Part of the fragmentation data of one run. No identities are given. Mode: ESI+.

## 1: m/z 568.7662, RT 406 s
• 186.1232:999
• 284.1241:653
• 312.1559:379
• 397.2079:365
• 133.0856:284
• 177.1120:275
• 214.1170:264
• 201.1226:231
• 169.0959:176
• 369.2090:161
• 496.2740:139
• 330.1660:137
• 230.1150:108
• 229.1187:101
• 398.2097:100
• 147.1013:98
• 429.2326:89
• 127.0866:86

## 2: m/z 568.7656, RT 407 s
• 186.1233:999
• 284.1234:683
• 397.2073:440
• 201.1236:420
• 133.0854:312
• 312.1565:243
• 214.1190:226
• 177.1115:168
• 496.2734:144
• 266.1497:139
• 169.0977:138
• 369.2125:124
• 187.1259:112
• 209.1292:110
• 285.1278:94
• 429.2324:91
• 155.0819:91
• 191.1300:87

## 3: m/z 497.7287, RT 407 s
• 116.0716:999
• 233.1274:389
• 136.0765:296
• 244.0926:288
• 248.0880:177
• 359.1230:172
• 279.1357:141
• 261.1245:134
• 133.0599:120
• 391.1555:115
• 133.0849:111
• 262.1030:105
• 267.1371:102
• 461.1694:100
• 341.1088:91
• 230.0756:88
• 489.1636:87
• 198.0887:84

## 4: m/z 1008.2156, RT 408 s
• 490.1613:999
• 603.2460:671
• 274.0946:386
• 344.1831:334
• 575.2459:292
• 375.1296:291
• 247.0761:289
• 491.1599:276
• 264.1006:227
• 229.1595:210
• 1008.2079:208
• 492.1578:202
• 176.0379:185
• 292.1025:159
• 472.1487:159
• 440.2512:152
• 604.2356:137
• 245.1125:135

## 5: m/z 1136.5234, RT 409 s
• 923.4124:999
• 1136.5187:991
• 825.4354:687
• 924.4143:627
• 397.2094:557
• 826.4313:398
• 284.1217:396
• 1038.5424:350
• 496.2753:316
• 1039.5494:224
• 709.3879:221
• 610.3157:218
• 244.1279:212
• 527.2083:196
• 625.3232:187
• 497.2368:183
• 497.2802:179
• 925.4177:177

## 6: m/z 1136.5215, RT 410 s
• 1136.5206:999
• 923.4084:929
• 397.2077:622
• 825.4355:583
• 924.4133:475
• 709.3893:365
• 826.4409:333
• 610.3221:302
• 496.2783:272
• 284.1237:260
• 1038.5399:229
• 625.3177:197
• 925.4138:141
• 710.3848:129
• 1039.5500:125
• 827.4376:123
• 369.2106:117
• 497.2838:116

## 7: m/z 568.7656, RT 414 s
• 186.1238:999
• 284.1239:698
• 397.2074:520
• 201.1233:356
• 312.1557:311
• 369.2124:227
• 214.1182:217
• 169.0969:189
• 496.2758:158
• 141.1019:124
• 155.0817:122
• 266.1496:117
• 330.1658:106
• 133.0868:100
• 187.1275:97
• 285.1278:96
• 398.2069:95
• 229.1173:85

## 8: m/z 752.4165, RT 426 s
• 133.0853:999
• 474.1620:704
• 177.1118:656
• 244.0934:617
• 231.0802:591
• 201.1230:560
• 229.1173:370
• 248.1045:346
• 200.1049:295
• 456.1576:293
• 315.1298:258
• 129.1002:240
• 131.0880:236
• 359.1382:233
• 147.1038:225
• 457.1420:215
• 176.0387:211
• 199.1803:203

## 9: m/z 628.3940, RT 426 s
• 133.0860:999
• 177.1102:560
• 191.1266:310
• 360.1927:222
• 229.1584:177
• 183.1502:161
• 147.1009:150
• 129.0928:116
• 101.0592:113
• 168.1094:108
• 260.1622:108
• 173.1146:103
• 197.1288:99
• 221.1405:97
• 145.0849:97
• 131.0881:95
• 152.0557:93
• 273.1355:93

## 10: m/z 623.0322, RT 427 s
• 540.0056:999
• 623.0318:945
• 477.9899:404
• 558.0158:370
• 475.9945:245
• 393.9713:233
• 455.9874:219
• 413.9783:159
• 415.9713:144
• 541.0115:138
• 331.9526:117
• 351.9607:75
• 289.9445:74
• 133.0862:71
• 287.9469:53
• 353.9547:53
• 457.9845:51
• 391.9744:42

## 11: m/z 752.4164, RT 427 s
• 474.1649:999
• 231.0797:836
• 244.0941:599
• 229.1178:519
• 248.1081:470
• 177.1119:423
• 359.1383:363
• 201.1214:342
• 456.1515:312
• 315.1268:305
• 133.0855:304
• 457.1383:285
• 199.1809:284
• 284.1596:271
• 341.1265:270
• 587.2513:270
• 129.1017:240
• 200.1028:232

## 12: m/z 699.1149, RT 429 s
• 133.0856:999
• 177.1129:562
• 191.1264:311
• 173.1158:187
• 147.1037:182
• 205.1432:133
• 221.1383:126
• 180.1051:117
• 153.1031:104
• 235.1500:97
• 199.0920:94
• 173.0983:92
• 187.1126:91
• 175.1137:79
• 195.1157:78
• 146.0936:74
• 197.1254:73
• 473.2786:72

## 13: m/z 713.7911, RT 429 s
• 133.0853:999
• 177.1121:582
• 191.1284:323
• 147.1006:252
• 221.1393:215
• 129.0906:152
• 235.1512:129
• 229.1548:123
• 199.0927:118
• 103.0766:115
• 182.1237:114
• 215.1306:109
• 173.0992:102
• 205.1420:102
• 283.1781:102
• 124.0804:101
• 231.1403:100
• 249.1699:100

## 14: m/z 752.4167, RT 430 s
• 231.0797:999
• 474.1651:960
• 201.1237:617
• 244.0929:557
• 248.1073:476
• 456.1565:389
• 229.1179:374
• 315.1301:349
• 200.1022:344
• 359.1387:323
• 298.1028:293
• 587.2482:283
• 457.1424:280
• 284.1612:279
• 129.1029:276
• 341.1269:262
• 286.1386:253
• 133.0852:222

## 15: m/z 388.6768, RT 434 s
• 203.1018:999
• 197.1277:915
• 136.0766:801
• 225.1243:209
• 159.0752:144
• 340.1481:139
• 185.0918:118
• 141.0681:92
• 204.1044:92
• 383.1869:92
• 187.0729:75
• 277.1512:67
• 366.1670:64
• 137.0766:58
• 198.1304:55
• 230.1139:54
• 170.0670:51
• 188.1486:50

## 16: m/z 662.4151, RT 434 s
• 177.1121:999
• 133.0848:930
• 199.0950:314
• 147.1001:311
• 191.1258:310
• 187.1133:279
• 229.1556:235
• 161.1161:221
• 117.0898:219
• 221.1416:204
• 146.0952:187
• 101.0584:172
• 178.1145:169
• 202.1191:158
• 131.0686:156
• 205.1429:154
• 158.0919:153
• 493.2922:147

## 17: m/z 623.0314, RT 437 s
• 623.0321:999
• 540.0064:885
• 477.9889:384
• 558.0153:326
• 475.9932:188
• 393.9689:187
• 455.9876:156
• 413.9752:140
• 415.9718:114
• 331.9525:105
• 351.9613:96
• 541.0059:95
• 289.9430:60
• 457.9803:52
• 478.9892:51
• 133.0852:48
• 291.9400:47
• 559.0165:44

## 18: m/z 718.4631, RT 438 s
• 133.0850:999
• 177.1127:931
• 229.1551:318
• 147.1013:258
• 191.1285:224
• 235.1551:216
• 244.1268:198
• 129.0902:173
• 173.1011:136
• 221.1397:129
• 103.0756:125
• 212.1091:119
• 131.0712:118
• 245.1240:106
• 187.1284:106
• 101.0590:106
• 153.1003:102
• 326.2087:98

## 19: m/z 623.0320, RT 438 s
• 540.0045:999
• 623.0311:959
• 477.9890:408
• 558.0173:318
• 393.9706:260
• 475.9945:226
• 455.9864:201
• 413.9776:147
• 541.0070:135
• 415.9723:134
• 331.9536:120
• 351.9622:85
• 457.9847:80
• 289.9446:77
• 133.0861:72
• 353.9532:50
• 478.9845:50
• 269.9385:46

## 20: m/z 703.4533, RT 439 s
• 133.0858:999
• 177.1128:543
• 147.1012:396
• 191.1262:389
• 226.1190:271
• 244.1285:261
• 229.1528:186
• 193.0941:179
• 173.1166:157
• 175.0976:144
• 221.1386:142
• 134.0909:115
• 187.1106:112
• 153.1001:111
• 205.1443:109
• 129.0915:109
• 376.1819:107
• 465.2727:107

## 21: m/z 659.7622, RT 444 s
• 133.0870:999
• 177.1122:690
• 147.1025:435
• 230.1134:213
• 203.1019:210
• 205.1411:181
• 191.1267:178
• 229.1556:172
• 180.1064:168
• 129.0923:158
• 213.1078:147
• 131.0884:135
• 165.1011:132
• 479.2807:125
• 435.2551:124
• 175.0964:123
• 245.1164:123
• 283.1757:122

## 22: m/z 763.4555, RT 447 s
• 244.1298:999
• 330.1472:438
• 302.1520:279
• 133.0845:271
• 177.1135:238
• 440.2537:217
• 191.1246:157
• 453.1905:148
• 147.1064:141
• 201.1190:138
• 245.1333:133
• 235.1524:129
• 443.2315:123
• 129.0937:122
• 205.1433:110
• 472.3032:109
• 230.1173:99
• 422.2660:96

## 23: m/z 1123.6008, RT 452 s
• 539.2860:999
• 344.1816:922
• 392.2163:771
• 652.3674:700
• 295.1639:589
• 540.2876:453
• 780.4274:429
• 583.3263:391
• 653.3660:312
• 472.2351:247
• 511.2912:220
• 781.4254:204
• 296.1719:190
• 345.1839:155
• 227.1006:137
• 473.2433:135
• 454.2296:134
• 624.3666:123

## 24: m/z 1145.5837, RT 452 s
• 1145.5820:999
• 245.1181:67
• 653.3842:55
• 344.1879:50
• 585.1498:48
• 653.3515:48
• 729.3879:45
• 489.2556:44
• 361.1940:39
• 540.2994:38
• 471.2114:37
• 579.2940:37
• 536.2594:35
• 241.0825:35
• 678.3272:35
• 468.2392:35
• 758.4073:34
• 185.0896:34

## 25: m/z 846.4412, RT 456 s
• 437.1921:999
• 119.0856:527
• 415.2113:441
• 135.0802:218
• 281.1384:191
• 416.2164:121
• 147.0631:58
• 120.0893:54
• 282.1419:50
• 129.0548:50
• 438.1966:30
• 133.0659:21
• 417.2173:20

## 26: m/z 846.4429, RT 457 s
• 437.1930:999
• 119.0858:479
• 415.2098:403
• 135.0798:195
• 281.1360:143
• 438.2039:60
• 416.2169:58
• 147.0659:44
• 177.1107:43
• 230.1115:40
• 129.0550:35
• 120.0896:32
• 244.1269:28
• 229.1564:26
• 282.1389:26
• 111.0424:25
• 211.1430:24
• 136.0863:21

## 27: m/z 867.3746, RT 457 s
• 453.1679:999
• 437.1933:639
• 454.1647:360
• 438.1913:165
• 245.1149:116
• 455.1650:103
• 211.1433:76
• 244.1319:73
• 867.3671:49
• 360.1882:49
• 195.1113:48
• 230.1542:47
• 453.0425:41
• 473.2786:41
• 457.2681:40
• 157.0825:40
• 177.1114:39
• 409.1501:38

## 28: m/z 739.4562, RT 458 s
• 247.0742:999
• 437.1915:630
• 332.1644:579
• 360.1587:494
• 438.1946:364
• 176.0368:219
• 133.0878:197
• 129.1002:193
• 229.1573:179
• 333.1641:172
• 326.1471:164
• 268.1642:159
• 219.0805:135
• 459.2277:106
• 473.2815:105
• 272.1575:105
• 365.2133:101
• 296.1589:96

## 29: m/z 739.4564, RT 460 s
• 247.0743:999
• 360.1590:693
• 332.1628:612
• 176.0377:396
• 437.1927:264
• 218.1482:189
• 219.0794:165
• 147.1119:149
• 248.0781:133
• 296.1630:125
• 459.2299:119
• 478.3008:118
• 129.1017:117
• 438.2018:117
• 365.2148:112
• 254.1518:99
• 333.1657:97
• 314.1525:92

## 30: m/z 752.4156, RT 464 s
• 244.1302:999
• 437.1952:522
• 315.2066:424
• 133.0848:288
• 511.3334:287
• 231.0794:218
• 412.2573:213
• 440.2543:201
• 438.1929:188
• 474.1657:187
• 337.2323:181
• 129.1007:147
• 187.1412:146
• 284.1592:143
• 201.1233:140
• 245.1308:133
• 512.3380:132
• 230.1130:125

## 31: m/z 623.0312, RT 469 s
• 623.0319:999
• 540.0051:994
• 558.0163:368
• 477.9901:335
• 475.9936:222
• 393.9701:220
• 455.9866:184
• 331.9542:155
• 415.9724:147
• 413.9754:130
• 541.0069:102
• 351.9622:85
• 289.9436:81
• 457.9837:64
• 478.9894:63
• 353.9568:55
• 333.9494:51
• 352.9455:50

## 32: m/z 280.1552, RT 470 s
• 120.0809:999
• 121.0848:139
• 235.1260:116
• 103.0519:116
• 166.0892:92
• 107.0513:52
• 118.0675:51
• 201.0515:45
• 150.0606:42
• 192.0802:41
• 193.0956:40
• 125.1073:37
• 253.1478:37
• 125.0719:32
• 165.1078:32
• 149.0155:29
• 206.0739:28
• 218.0965:28

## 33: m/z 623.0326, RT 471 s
• 540.0067:999
• 623.0318:927
• 477.9896:395
• 558.0164:356
• 475.9943:235
• 393.9705:214
• 455.9883:211
• 413.9763:159
• 415.9727:146
• 331.9533:146
• 541.0075:104
• 351.9615:85
• 457.9844:80
• 289.9438:63
• 333.9496:52
• 291.9406:49
• 478.9882:47
• 395.9701:46

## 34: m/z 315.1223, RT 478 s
• 149.0595:999
• 105.0322:395
• 120.0815:213
• 271.0861:98
• 103.0551:58
• 150.0675:56
• 106.0334:54
• 211.1255:51
• 146.0618:51
• 243.0942:49
• 121.1034:41
• 195.0686:41
• 256.0918:40
• 200.1474:38
• 260.0535:38
• 178.0996:37
• 239.0779:37
• 141.0654:37

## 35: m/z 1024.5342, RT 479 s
• 539.2875:999
• 295.1639:934
• 392.2174:896
• 245.1132:833
• 652.3668:635
• 583.3270:474
• 511.2924:421
• 540.2917:357
• 373.1704:346
• 653.3779:223
• 455.2605:202
• 355.1600:200
• 314.1837:176
• 512.2939:166
• 356.1499:163
• 472.2885:150
• 393.2260:145
• 827.4327:142

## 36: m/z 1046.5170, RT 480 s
• 1046.5170:999
• 245.1124:60
• 217.1333:32
• 244.1348:31
• 530.2552:29
• 917.4637:29
• 292.0985:28
• 274.0882:27
• 169.1342:26
• 256.0893:24
• 366.1423:24
• 572.2142:24
• 246.1086:23
• 227.1009:21
• 229.1691:20
• 345.1756:20
• 918.4771:20
• 1032.6327:20

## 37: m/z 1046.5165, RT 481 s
• 1046.5167:999
• 245.1153:80
• 274.0893:45
• 344.1805:38
• 373.1712:33
• 288.1236:26
• 827.4344:26
• 583.3134:24
• 264.1428:23
• 530.2390:22
• 658.3257:22
• 211.1452:21
• 213.1147:21
• 242.1441:20
• 389.1648:20
• 229.1508:19
• 310.2147:19
• 577.3211:19

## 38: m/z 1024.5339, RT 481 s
• 539.2864:999
• 392.2180:832
• 245.1130:822
• 652.3699:806
• 295.1664:766
• 583.3248:626
• 540.2924:484
• 511.2905:380
• 355.1597:307
• 653.3724:303
• 296.1692:303
• 314.1868:303
• 393.2200:262
• 780.4297:213
• 512.2978:182
• 373.1701:174
• 584.3219:170
• 455.2639:161

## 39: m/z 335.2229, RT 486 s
• 190.1595:999
• 174.1291:183
• 220.1330:163
• 333.1998:148
• 175.1343:91
• 191.1622:88
• 237.1495:87
• 188.1476:85
• 197.1600:80
• 134.0952:80
• 203.1466:68
• 154.0462:65
• 221.1668:53

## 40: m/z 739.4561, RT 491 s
• 247.0741:999
• 360.1539:628
• 176.0365:602
• 332.1634:483
• 229.1533:260
• 219.0788:190
• 268.1670:152
• 129.1048:150
• 218.1443:144
• 147.1114:133
• 230.1547:127
• 248.0760:122
• 272.1588:121
• 120.0786:121
• 258.1446:115
• 440.2507:114
• 712.3656:110
• 482.2509:109

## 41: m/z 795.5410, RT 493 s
• 795.5409:999
• 459.1893:519
• 574.2140:510
• 203.1017:350
• 411.1806:270
• 556.2027:198
• 711.2850:135
• 460.1864:116
• 384.2032:112
• 528.2054:112
• 441.1726:110
• 383.1967:109
• 229.1520:103
• 230.1137:93
• 302.1746:88
• 575.2328:88
• 780.3096:87
• 244.1294:84

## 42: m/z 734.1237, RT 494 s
• 344.1638:999
• 316.1672:480
• 231.0801:370
• 129.1019:193
• 218.1508:186
• 365.2150:124
• 353.2184:124
• 371.2303:123
• 147.1150:122
• 272.1612:122
• 478.3005:121
• 185.1626:109
• 220.1544:104
• 345.1663:103
• 317.1706:94
• 229.1543:92
• 626.4290:90
• 242.1833:87

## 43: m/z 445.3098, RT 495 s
• 445.3126:999
• 120.0848:82
• 188.1461:80
• 318.0678:77
• 174.1232:75
• 184.0949:68
• 399.1669:67
• 285.1790:67
• 181.0586:62
• 132.0476:62
• 170.0548:57
• 211.1432:57
• 185.1301:56
• 110.0227:55
• 144.1064:54
• 243.1223:54
• 227.1969:52
• 280.1291:51

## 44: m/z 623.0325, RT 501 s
• 540.0065:999
• 623.0320:949
• 477.9893:393
• 558.0165:319
• 393.9702:229
• 455.9883:216
• 475.9951:212
• 413.9767:164
• 541.0076:137
• 331.9533:125
• 415.9724:121
• 351.9601:73
• 457.9857:67
• 287.9471:51
• 395.9652:50
• 478.9898:46
• 289.9437:44
• 353.9564:42

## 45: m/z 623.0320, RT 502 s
• 540.0050:999
• 623.0317:977
• 477.9897:427
• 558.0172:347
• 393.9714:232
• 475.9928:216
• 455.9860:196
• 413.9754:153
• 331.9530:134
• 415.9715:124
• 541.0071:118
• 351.9598:85
• 269.9357:71
• 289.9427:69
• 457.9854:59
• 311.9471:49
• 395.9677:48
• 291.9396:46

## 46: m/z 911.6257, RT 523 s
• 911.6272:999
• 275.0843:50
• 354.0418:50
• 268.1681:44
• 907.3693:41
• 419.2458:41
• 164.0771:40
• 465.2006:40
• 231.1046:38
• 344.1926:38
• 619.2714:38

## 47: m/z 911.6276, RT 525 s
• 911.6276:999
• 211.1458:119
• 229.1535:94
• 909.6202:67
• 439.3204:49
• 603.5538:46
• 392.1747:44
• 162.0481:41
• 133.0785:41
• 386.2137:40
• 612.2007:38

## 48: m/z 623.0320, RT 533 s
• 540.0074:999
• 623.0331:939
• 477.9918:380
• 558.0160:323
• 393.9726:248
• 475.9945:243
• 455.9881:195
• 413.9786:149
• 415.9756:139
• 331.9539:125
• 541.0106:120
• 351.9612:85
• 457.9835:78
• 289.9443:75
• 290.9274:59
• 291.9385:56
• 333.9522:55
• 353.9547:51

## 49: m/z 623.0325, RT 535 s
• 540.0062:999
• 623.0329:901
• 477.9897:368
• 558.0163:341
• 475.9933:237
• 393.9706:233
• 455.9875:197
• 413.9766:143
• 331.9521:121
• 415.9719:112
• 541.0076:110
• 351.9605:105
• 289.9429:75
• 457.9818:54
• 353.9585:53
• 290.9274:47
• 269.9370:47
• 291.9352:47

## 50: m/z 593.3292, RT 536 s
• 593.3309:999
• 310.3110:111
• 156.0873:64
• 396.3821:59
• 278.1830:58
• 248.2090:56
• 123.1206:52
• 280.0738:50
• 151.0864:46
• 211.1579:46
• 265.1242:46
• 264.0990:43
• 477.8196:42
• 190.1070:41
• 343.1838:41
• 537.2656:40
• 163.1193:39
• 295.0339:39

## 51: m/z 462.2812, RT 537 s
• 462.2822:999
• 208.1337:854
• 402.2643:420
• 350.1598:352
• 226.1463:330
• 290.1379:256
• 215.0854:254
• 216.0969:204
• 182.1242:193
• 180.1413:188
• 181.1185:179
• 351.1628:158
• 418.1848:158
• 223.0663:150
• 181.0999:147
• 219.2207:133
• 205.0423:132
• 459.3237:129

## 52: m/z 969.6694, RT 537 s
• 969.6668:999
• 117.0919:61
• 967.6552:54
• 111.0447:48
• 587.5526:46
• 175.1413:44
• 390.1721:43
• 577.3392:42
• 118.0902:40
• 145.0990:38
• 284.1640:38
• 245.1136:37
• 753.2889:37
• 438.1841:36

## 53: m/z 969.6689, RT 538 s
• 969.6647:999
• 244.1398:54
• 371.1520:45
• 357.2276:42
• 257.0316:40
• 462.2438:40
• 455.2271:39
• 336.1857:37
• 335.1195:36
• 354.1962:35
• 485.1706:35
• 545.2700:35
• 175.1342:35
• 489.2589:35
• 479.2755:34

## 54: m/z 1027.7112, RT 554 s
• 1027.7094:999
• 583.3251:77
• 827.4290:77
• 291.2124:54
• 654.4132:53
• 233.1781:50
• 1024.4774:48
• 175.1324:47
• 133.0904:45
• 506.2206:44
• 158.1261:43
• 317.0005:42
• 176.1390:39
• 1023.5142:38
• 491.1377:37
• 539.3740:37
• 556.2850:36
• 607.3657:36

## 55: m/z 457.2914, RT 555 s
• 457.2920:999
• 213.0694:154
• 282.0910:99
• 172.0865:69
• 455.1825:62
• 283.0967:62
• 181.1189:55
• 115.0739:54
• 136.0745:53
• 310.0854:52
• 165.0899:50
• 195.0517:50
• 266.1292:46
• 401.2824:46
• 200.1999:43
• 226.0869:41
• 331.1909:41
• 321.1080:40

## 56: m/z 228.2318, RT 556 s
• 228.2314:999
• 183.0920:597
• 148.0875:517
• 181.0996:281
• 189.0998:95
• 121.0797:71
• 184.0951:70
• 113.0634:58
• 114.0946:56
• 124.0860:56
• 116.0659:54
• 182.1499:48
• 201.1055:47

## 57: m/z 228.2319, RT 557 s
• 183.0915:999
• 228.2304:952
• 148.0877:281
• 149.0721:135
• 124.0892:108
• 107.0609:101
• 184.1010:82
• 136.1143:65
• 182.0804:65
• 183.0558:62
• 196.1519:54
• 188.0996:53

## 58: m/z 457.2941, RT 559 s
• 457.2889:999
• 282.0839:119
• 213.0673:95
• 181.1256:79
• 169.0774:77
• 283.0897:72
• 292.1410:72
• 130.0627:70
• 136.0373:56
• 132.0468:55
• 210.2149:54
• 95.0888:52
• 114.0575:51
• 165.0847:50
• 195.0615:49
• 137.0643:48
• 203.1053:48
• 365.2511:48

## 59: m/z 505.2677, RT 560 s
• 136.0524:999
• 138.0494:230
• 124.1119:223
• 218.1326:58
• 485.3125:57
• 505.2712:56
• 162.0658:54
• 123.1174:49
• 461.2706:47
• 137.0564:47
• 294.1669:35
• 336.1779:33
• 276.1614:28
• 220.1277:27
• 444.3386:25
• 112.1111:23
• 189.1209:21
• 125.1141:21

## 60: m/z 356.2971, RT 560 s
• 119.0524:999
• 133.0672:720
• 171.1155:690
• 254.2466:635
• 149.0663:605
• 127.0900:575
• 96.9968:557
• 195.1167:533
• 200.9088:508
• 107.0932:496
• 248.1624:472
• 177.0967:460
• 292.9513:448
• 166.0979:436
• 150.0598:424
• 172.0181:424
• 164.0753:412
• 175.1230:412

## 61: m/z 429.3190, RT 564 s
• 429.3168:999
• 171.0151:194
• 137.0717:118
• 182.1277:92
• 249.1619:79
• 177.0907:71
• 211.0796:60
• 109.1053:54
• 311.2874:54
• 198.0802:53
• 427.2408:51
• 153.0867:47
• 118.9712:45
• 173.0106:45
• 213.1128:45
• 147.0754:41
• 280.1507:41
• 193.1010:41

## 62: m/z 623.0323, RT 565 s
• 540.0054:999
• 623.0324:910
• 477.9893:373
• 558.0172:306
• 475.9942:229
• 393.9691:215
• 455.9885:171
• 415.9736:142
• 413.9779:126
• 541.0067:114
• 331.9552:109
• 351.9614:81
• 289.9437:67
• 457.9853:64
• 353.9563:62
• 395.9674:53
• 478.9886:49
• 290.9294:44

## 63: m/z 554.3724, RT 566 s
• 554.3734:999
• 117.0883:139
• 245.1139:105
• 233.1758:105
• 505.3328:100
• 355.0730:92
• 551.6456:84
• 221.1397:80
• 209.0756:78
• 133.0865:76
• 157.1229:76
• 552.1811:68
• 400.1479:62
• 551.3575:62
• 287.1632:61
• 200.1128:60
• 371.2456:60
• 360.1577:60

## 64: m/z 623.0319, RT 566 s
• 623.0313:999
• 540.0061:932
• 477.9876:392
• 558.0153:300
• 475.9943:219
• 455.9868:194
• 393.9708:181
• 413.9753:153
• 415.9732:140
• 541.0078:124
• 331.9524:109
• 351.9587:82
• 457.9838:52
• 289.9440:50
• 559.0201:47
• 373.9649:45
• 478.9879:45
• 290.9281:44

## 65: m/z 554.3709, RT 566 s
• 554.3695:999
• 551.6271:172
• 175.1309:139
• 233.1731:132
• 447.2910:121
• 304.1937:120
• 117.0917:111
• 389.2542:101
• 552.1707:94
• 551.3231:88
• 505.3313:78
• 245.1118:75
• 331.2257:72
• 215.1383:68
• 291.2173:63
• 255.1591:62
• 511.2373:61
• 552.6394:61

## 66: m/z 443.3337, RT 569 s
• 443.3341:999
• 266.1339:157
• 213.0663:49
• 267.1383:42
• 185.0694:23
• 310.1173:23
• 385.1768:21
• 195.0999:20
• 147.1221:17
• 214.0746:17
• 175.0399:17
• 196.0526:17
• 249.1205:17
• 292.1108:17
• 176.0629:17
• 268.1321:17
• 236.0863:16
• 195.0573:15

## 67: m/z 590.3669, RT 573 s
• 590.3640:999
• 280.1549:512
• 587.5445:473
• 530.3467:343
• 588.5515:269
• 310.3072:226
• 234.1485:211
• 262.1479:195
• 531.3503:184
• 216.1380:151
• 588.3540:136
• 418.2153:131
• 470.3267:94
• 358.1991:88
• 336.2158:71
• 278.1332:66
• 359.2004:65
• 478.2415:65

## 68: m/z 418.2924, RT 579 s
• 418.2930:999
• 306.1663:255
• 381.2870:239
• 336.2238:94
• 155.0742:90
• 291.1699:74
• 109.0634:60
• 382.2894:57
• 174.9711:55
• 183.0672:54
• 158.9857:46
• 221.0796:46
• 112.0771:42
• 373.1736:42
• 211.0357:42
• 137.0691:41
• 306.0938:41
• 264.0558:40

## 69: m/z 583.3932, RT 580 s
• 583.3926:999
• 558.0176:310
• 421.2625:214
• 233.1730:193
• 335.1981:160
• 505.3344:154
• 317.1880:138
• 389.2534:136
• 367.2142:121
• 422.2563:119
• 117.0919:101
• 313.1977:101
• 559.0222:101
• 447.2830:87
• 331.2095:83
• 545.3612:81
• 175.1350:80
• 289.1928:77

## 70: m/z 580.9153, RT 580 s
• 175.1320:999
• 117.0922:693
• 233.1742:579
• 447.2886:575
• 389.2535:518
• 335.1933:488
• 325.2083:424
• 505.3218:356
• 299.0592:348
• 367.2200:307
• 521.3943:295
• 307.1996:274
• 115.0762:241
• 291.2113:239
• 563.3908:231
• 317.1826:220
• 579.3544:205
• 371.2458:198

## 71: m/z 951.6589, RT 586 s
• 951.6549:999
• 545.2046:24
• 517.3647:21
• 233.0155:17
• 685.4229:17
• 281.1338:16
• 573.1690:16
• 384.0528:16
• 412.1958:15
• 473.2852:15

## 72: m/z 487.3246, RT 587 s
• 444.3467:999
• 170.0597:335
• 429.2854:329
• 485.3528:329
• 184.0791:313
• 211.0303:261
• 201.1056:245
• 132.1013:239
• 231.1009:237
• 485.4104:237
• 485.2286:229
• 136.0662:223
• 280.1621:220
• 228.0217:215
• 359.1398:215
• 309.1924:212
• 193.0253:210
• 214.9812:207

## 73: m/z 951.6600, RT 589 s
• 951.6586:999
• 215.1684:55
• 157.1209:35
• 291.0554:33
• 289.0820:23
• 891.5247:23
• 949.4598:22
• 460.1976:21
• 342.1118:20
• 531.2240:20
• 176.1401:18
• 430.2222:18
• 235.1000:17

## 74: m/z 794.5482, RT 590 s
• 551.3295:999
• 607.3933:880
• 495.2672:687
• 663.4526:440
• 552.3338:361
• 496.2715:338
• 132.1023:296
• 608.3950:248
• 664.4711:167
• 609.4090:73
• 553.3292:66
• 129.1018:54
• 665.4626:52
• 757.5157:47
• 317.1468:45
• 419.2327:45
• 439.2238:44
• 262.1299:40

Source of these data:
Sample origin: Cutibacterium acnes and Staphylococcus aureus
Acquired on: maXis
Setting: anaerobic
Material: culture XAD16 extract
Strain: KPA171202 and JE2
Method: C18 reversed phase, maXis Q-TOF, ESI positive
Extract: methanol-water (4:1)
Medium: BHI with XAD16
Treatment: coculture
Title: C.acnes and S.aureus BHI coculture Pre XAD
